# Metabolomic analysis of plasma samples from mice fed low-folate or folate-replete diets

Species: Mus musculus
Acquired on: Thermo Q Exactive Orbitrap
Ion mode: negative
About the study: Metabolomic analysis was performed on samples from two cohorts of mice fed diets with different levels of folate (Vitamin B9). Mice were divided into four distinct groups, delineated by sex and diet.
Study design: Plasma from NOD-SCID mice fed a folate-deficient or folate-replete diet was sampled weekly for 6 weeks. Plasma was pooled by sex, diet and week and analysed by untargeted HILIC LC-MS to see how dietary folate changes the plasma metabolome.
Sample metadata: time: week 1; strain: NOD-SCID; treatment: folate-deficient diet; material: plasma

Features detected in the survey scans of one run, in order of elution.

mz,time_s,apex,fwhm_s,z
868.840,363,5.4e4,12,-
248.060,363,4.5e4,16,-
269.126,363,4.2e4,12,-
619.053,363,3.8e4,9,-
352.052,363,3.4e4,11,-
150.921,364,1.5e5,14,-
313.932,364,9.0e4,12,-
130.095,364,5.7e4,13,-
444.200,365,7.8e4,14,-
324.073,365,7.4e4,19,-
619.303,365,6.5e4,8,-
282.099,365,4.0e4,21,-
295.229,365,3.7e4,73,-
130.082,366,9.7e4,18,-
130.092,366,6.7e4,11,-
619.553,366,5.7e4,13,-
725.516,366,4.1e4,56,-
94.069,366,3.6e4,141,-
330.070,368,1.2e5,14,-
235.040,368,5.9e4,16,-
816.545,368,5.7e4,40,-
219.078,368,5.0e4,14,-
456.118,368,3.8e4,14,-
135.045,368,3.5e4,22,-
166.062,369,6.6e4,21,-
328.156,369,4.1e4,20,-
365.092,369,3.4e4,19,-
152.003,370,3.5e5,15,-
267.068,370,1.1e5,18,-
122.073,370,7.8e4,16,-
131.085,370,6.9e4,14,-
157.013,370,4.0e4,14,-
305.030,370,3.8e4,12,-
289.056,371,2.8e5,15,-
136.101,371,1.5e5,14,-
478.162,371,1.1e5,18,-
268.071,371,1.0e5,16,-
406.135,371,8.0e4,9,-
557.139,371,4.9e4,13,-
329.049,371,4.8e4,14,-
304.053,371,4.0e4,9,-
98.398,371,3.8e4,13,-
306.103,371,3.4e4,13,-
116.072,372,3.7e5,14,-
116.036,372,3.0e5,14,-
178.073,372,1.4e5,14,-
169.018,372,1.0e5,13,-
130.084,372,9.7e4,8,-
181.037,372,9.4e4,14,-
236.106,372,8.4e4,138,-
154.063,372,8.2e4,20,-
230.115,372,6.8e4,21,-
543.141,372,4.3e4,13,-
298.762,372,3.5e4,22,-
535.155,374,7.6e4,12,-
231.099,374,6.0e4,26,-
298.914,374,4.7e4,27,-
206.972,374,4.5e4,11,-
159.030,374,3.5e4,25,-
137.098,374,3.4e4,15,-
173.010,375,1.7e5,16,-
173.958,375,5.9e4,15,-
276.800,375,3.6e4,23,-
449.026,376,1.2e5,19,-
136.035,376,7.8e4,19,-
217.053,376,7.2e4,14,-
74.025,376,6.0e4,19,-
243.135,376,5.1e4,28,-
296.115,376,3.5e4,89,-
322.010,377,1.6e5,32,-
239.060,377,7.3e4,143,-
219.171,377,3.9e4,12,-
221.183,377,3.9e4,16,-
128.030,378,1.1e5,7,-
217.083,378,9.9e4,19,-
493.146,378,6.9e4,14,-
342.136,378,4.9e4,127,-
141.092,378,4.1e4,167,-
133.051,378,3.8e4,9,-
311.115,378,3.3e4,43,-
396.117,379,1.1e5,11,-
216.969,379,9.8e4,18,-
884.544,379,7.7e4,38,-
149.010,379,5.2e4,160,-
218.967,379,5.1e4,11,-
425.113,379,4.4e4,16,-
375.167,379,3.9e4,9,-
194.119,379,3.8e4,138,-
306.077,379,3.5e4,34,-
289.141,381,2.8e5,19,-
226.802,381,1.7e5,12,-
332.028,381,1.1e5,15,-
223.009,381,9.7e4,14,-
213.114,381,8.1e4,23,-
203.093,381,7.7e4,9,-
418.099,381,6.4e4,9,-
320.163,381,5.9e4,12,-
698.491,381,5.6e4,34,-
319.078,381,5.0e4,18,-
188.037,381,3.5e4,12,-
766.545,381,3.4e4,23,-
267.036,381,3.4e4,9,-
95.025,381,3.4e4,32,-
128.031,382,1.5e5,8,-
300.987,382,1.1e5,12,-
138.860,382,9.4e4,34,-
315.735,382,7.9e4,11,-
316.740,382,6.8e4,7,-
313.737,382,5.9e4,15,-
862.561,382,5.9e4,33,-
348.023,382,5.4e4,14,-
228.799,382,4.7e4,12,-
190.010,382,4.1e4,18,-
206.838,382,3.7e4,12,-
762.514,382,3.6e4,28,-
215.838,383,3.4e5,12,-
126.905,383,3.2e5,11,-
224.804,383,2.5e5,12,-
150.018,383,1.8e5,16,-
217.836,383,1.5e5,12,-
339.124,383,1.3e5,15,-
295.771,383,1.1e5,14,-
297.769,383,1.0e5,12,-
306.769,383,8.0e4,8,-
257.079,383,6.5e4,13,-
225.089,383,6.0e4,18,-
304.771,383,5.4e4,12,-
203.006,383,4.8e4,18,-
281.151,383,4.4e4,67,-
110.025,383,3.9e4,41,-
173.082,383,3.6e4,18,-
81.046,383,3.5e4,43,-
303.001,384,8.7e4,18,-
374.117,384,7.9e4,16,-
100.041,384,7.3e4,22,-
299.069,384,6.4e4,15,-
170.119,384,6.3e4,83,-
98.398,384,6.0e4,18,-
218.046,384,5.7e4,13,-
176.057,384,5.7e4,20,-
318.997,384,4.9e4,8,-
135.945,384,4.6e4,75,-
419.012,384,4.5e4,41,-
411.128,384,4.2e4,12,-
342.168,384,4.0e4,45,-
121.041,384,4.0e4,11,-
252.909,384,3.9e4,5,-
152.036,384,3.9e4,161,-
279.060,385,2.0e5,12,-
150.040,385,1.8e5,14,-
253.020,385,1.1e5,22,-
194.906,385,8.5e4,40,-
225.934,385,7.5e4,18,-
241.109,385,6.6e4,23,-
292.016,385,4.8e4,15,-
130.067,385,4.6e4,14,-
181.088,385,3.9e4,53,-
349.008,385,3.8e4,12,-
290.145,385,3.7e4,18,-
172.993,385,3.6e4,9,-
282.110,385,3.5e4,43,-
279.164,385,3.3e4,14,-
354.108,386,3.9e5,13,1
142.067,386,2.3e5,15,-
465.305,386,2.0e5,52,1
407.174,386,1.6e5,11,1
204.081,386,1.4e5,14,-
337.143,386,1.0e5,25,-
156.054,386,1.0e5,13,-
302.052,386,8.8e4,14,-
153.055,386,8.4e4,14,-
265.095,386,8.0e4,19,-
129.033,386,7.5e4,16,-
330.001,386,7.3e4,19,-
351.131,386,6.5e4,21,-
211.098,386,6.4e4,35,-
818.257,386,6.0e4,16,1
186.057,386,5.8e4,11,-
128.074,386,5.8e4,11,-
403.045,386,5.5e4,14,-
277.145,386,4.8e4,91,-
580.181,386,4.8e4,7,-
380.131,386,4.3e4,14,-
227.932,386,4.2e4,14,-
338.053,386,3.9e4,14,-
370.082,386,3.6e4,11,-
136.863,388,4.3e5,73,-
139.052,388,3.6e5,15,1
142.999,388,1.1e5,18,-
159.093,388,1.0e5,16,-
162.078,388,7.7e4,15,-
833.524,388,6.0e4,29,1
197.959,388,5.0e4,48,-
860.544,388,5.0e4,36,-
385.035,388,4.2e4,8,-
376.090,388,4.0e4,11,-
386.122,388,3.6e4,11,-
208.099,388,3.3e4,39,-
140.987,389,2.8e5,11,-
232.925,389,1.9e5,24,-
320.063,389,1.1e5,14,-
379.979,389,9.1e4,16,-
655.230,389,7.7e4,9,-
445.130,389,7.6e4,15,-
960.653,389,7.5e4,16,1
303.998,389,6.3e4,16,-
455.026,389,5.9e4,12,-
437.016,389,5.5e4,12,-
203.159,389,5.4e4,12,-
988.683,389,5.3e4,13,-
671.469,389,4.3e4,41,-
325.185,389,4.3e4,67,-
984.650,389,3.7e4,15,-
112.052,389,3.6e4,55,-
94.984,389,3.3e4,23,-
857.526,390,2.1e5,38,1
310.097,390,1.7e5,16,-
205.091,390,9.7e4,12,-
392.127,390,7.2e4,26,-
640.246,390,6.1e4,14,-
909.555,390,5.2e4,18,-
311.170,390,3.3e4,27,-
190.055,390,3.3e4,11,-
241.039,391,9.8e4,26,-
451.138,391,6.7e4,12,-
269.140,391,5.4e4,25,-
241.145,391,4.7e4,39,-
280.087,391,3.7e4,15,-
330.997,392,1.9e5,23,-
253.050,392,1.2e5,13,-
328.024,392,8.7e4,29,-
283.802,392,7.8e4,99,-
316.111,392,7.3e4,15,-
276.932,392,6.8e4,48,-
307.085,392,5.2e4,18,-
294.180,393,9.7e4,137,-
165.093,393,9.3e4,157,-
98.398,393,5.3e4,15,-
349.126,393,4.1e4,13,-
233.925,393,3.4e4,25,-
274.802,393,3.3e4,20,-
883.541,395,1.3e5,49,-
265.058,395,1.1e5,26,-
185.119,395,5.8e4,28,-
411.091,395,5.0e4,33,-
424.174,395,3.5e4,11,-
137.025,395,3.4e4,91,-
348.088,396,3.7e5,22,1
352.108,396,1.3e5,22,-
182.013,396,1.0e5,13,-
208.935,396,4.8e4,26,-
298.914,396,4.4e4,19,-
281.032,396,3.3e4,18,-
495.120,397,4.6e5,24,-
229.156,397,8.4e4,19,-
135.045,397,3.5e4,21,-
121.051,398,4.4e4,13,-
296.764,399,1.6e5,44,-
160.062,399,5.9e4,17,-
259.921,399,4.2e4,25,-
292.892,399,3.5e4,18,-
343.065,399,3.3e4,7,-
280.904,399,3.3e4,7,-
185.057,401,5.8e4,28,-
194.058,401,3.9e4,12,-
159.030,401,3.8e4,20,-
144.031,402,3.0e5,13,-
294.766,402,2.4e5,46,-
340.105,402,1.3e5,15,1
496.124,402,1.0e5,25,-
156.944,402,4.4e4,15,-
139.007,403,4.8e5,50,-
126.020,403,1.9e5,13,-
142.051,403,6.6e4,19,-
94.982,403,6.3e4,20,-
301.141,403,5.3e4,24,-
141.067,403,5.0e4,19,-
127.052,403,4.8e4,36,-
82.030,403,4.3e4,21,-
169.062,403,4.2e4,19,-
122.025,403,4.0e4,18,-
201.114,404,2.4e5,26,-
249.008,404,9.0e4,15,-
79.957,404,8.5e4,36,-
221.155,404,6.5e4,150,-
180.053,404,6.5e4,13,-
367.152,404,5.5e4,14,-
194.940,404,4.8e4,65,-
303.766,404,4.6e4,72,-
320.174,404,4.2e4,18,-
312.113,405,5.8e4,12,-
264.061,405,4.7e4,13,-
187.025,405,4.3e4,38,-
114.902,405,4.0e4,104,-
256.120,405,3.7e4,40,-
93.019,405,3.5e4,18,-
168.051,406,1.9e5,388,-
301.006,406,9.2e4,18,-
159.078,406,6.2e4,16,-
192.034,406,5.7e4,12,-
222.099,406,5.3e4,20,-
298.762,406,5.1e4,44,-
173.540,406,4.7e4,25,-
124.984,406,4.2e4,13,-
136.041,406,3.6e4,14,-
158.046,406,3.6e4,7,-
152.072,406,3.3e4,9,-
199.098,408,1.8e5,27,-
303.120,408,1.8e5,19,-
124.986,408,1.5e5,11,-
318.997,408,1.5e5,16,-
294.103,408,1.1e5,20,-
277.074,408,9.2e4,13,-
265.148,408,8.5e4,67,-
203.068,408,7.0e4,16,-
298.957,408,6.9e4,18,-
134.028,408,6.8e4,13,-
103.999,408,6.3e4,143,-
160.992,408,5.8e4,15,-
312.732,408,5.7e4,34,-
346.083,408,5.7e4,12,-
314.730,408,4.4e4,33,-
269.104,408,4.3e4,126,-
241.010,408,4.2e4,14,-
383.699,408,4.0e4,38,-
301.768,408,3.7e4,40,-
162.961,408,3.6e4,17,-
223.009,409,4.8e5,16,-
300.987,409,2.5e5,16,-
163.054,409,2.3e5,6,-
163.008,409,7.1e4,12,-
299.990,409,6.6e4,18,-
116.036,409,6.6e4,18,-
203.054,409,6.5e4,9,-
376.935,409,6.0e4,16,-
202.120,409,5.4e4,12,-
569.167,409,5.0e4,91,-
90.954,409,4.5e4,11,-
377.144,409,4.3e4,64,-
146.974,409,3.6e4,8,-
169.124,409,3.4e4,104,-
185.043,410,4.5e5,14,1
113.025,410,3.8e5,14,-
335.116,410,3.7e5,11,1
173.057,410,3.1e5,14,-
345.013,410,2.6e5,15,1
125.991,410,2.3e5,12,-
308.078,410,1.6e5,16,1
131.035,410,1.6e5,16,-
145.051,410,1.4e5,15,-
222.013,410,1.3e5,14,-
71.014,410,9.5e4,19,-
289.018,410,7.2e4,15,-
353.127,410,6.2e4,8,-
386.082,410,5.7e4,12,-
378.965,410,5.6e4,16,-
455.159,410,5.6e4,8,-
249.150,410,5.3e4,165,-
261.079,410,5.2e4,12,-
413.094,410,5.2e4,15,-
336.080,410,4.9e4,11,-
201.018,410,4.7e4,14,-
218.829,410,3.7e4,48,-
465.056,410,3.5e4,11,-
106.981,410,3.5e4,9,-
224.093,410,3.4e4,136,-
247.064,411,4.6e5,11,1
367.038,411,3.6e5,11,-
290.094,411,2.2e5,12,-
499.185,411,8.5e4,7,-
225.969,411,8.1e4,13,-
201.035,411,7.4e4,13,-
223.083,411,7.1e4,15,-
344.017,411,6.9e4,18,-
202.969,411,6.5e4,13,-
217.053,411,6.5e4,13,-
116.929,411,6.3e4,58,-
431.105,411,6.1e4,9,-
83.014,411,5.8e4,15,-
229.034,411,5.4e4,12,-
166.994,411,5.2e4,157,-
370.069,411,4.0e4,12,-
97.030,411,3.7e4,22,-
227.967,411,3.7e4,8,-
166.041,411,3.6e4,61,-
405.146,411,3.5e4,12,-
89.027,411,3.3e4,38,-
165.066,412,2.5e5,14,-
199.038,412,2.5e5,12,-
387.078,412,2.4e5,9,-
267.035,412,1.8e5,15,-
79.957,412,1.8e5,12,-
196.073,412,1.6e5,15,-
143.035,412,1.3e5,18,-
246.067,412,1.3e5,9,1
334.120,412,1.1e5,11,-
374.150,412,8.8e4,14,-
349.113,412,5.7e4,7,-
127.040,412,5.3e4,19,-
311.043,412,5.1e4,8,-
